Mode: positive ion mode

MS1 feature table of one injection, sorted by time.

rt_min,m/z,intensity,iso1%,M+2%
0.70,110.263,2.5e1,-,-
0.70,222.899,1.4e1,-,-
0.71,383.929,7.2e1,-,-
0.71,330.852,5.5e1,-,-
0.71,100.025,4.0e1,-,-
0.71,105.004,3.8e1,-,-
0.71,674.816,3.7e1,-,-
0.71,116.986,3.6e1,-,-
0.71,411.921,3.2e1,-,-
0.71,483.851,2.9e1,-,-
0.71,368.886,2.5e1,-,-
0.72,445.828,3.7e1,-,-
0.72,130.020,3.6e1,-,-
0.72,328.891,2.2e1,-,-
0.72,185.966,1.9e1,-,-
0.72,706.776,1.2e1,-,-
0.73,149.953,3.0e1,-,-
0.73,233.923,2.4e1,-,-
0.73,123.043,2.1e1,-,-
0.73,262.876,1.9e1,-,-
0.74,117.945,5.6e1,-,-
0.74,113.966,2.4e1,-,-
0.77,1100.512,5.9e1,-,-
0.77,1182.462,5.3e1,-,-
0.77,1266.427,4.2e1,-,-
0.77,1023.526,3.1e1,98,-
0.78,997.522,6.4e1,-,-
0.78,1073.485,5.4e1,-,-
0.78,764.650,4.4e1,-,-
0.78,1283.404,3.7e1,-,-
0.78,1308.378,2.7e1,-,-
0.79,882.566,7.3e1,-,-
0.79,1041.501,5.7e1,-,-
0.79,1536.287,5.5e1,-,-
0.79,1000.524,5.1e1,-,-
0.79,1123.450,5.0e1,-,-
0.79,1117.470,4.3e1,-,-
0.79,1133.428,4.2e1,-,-
0.79,913.564,3.9e1,-,-
0.79,782.637,3.9e1,-,-
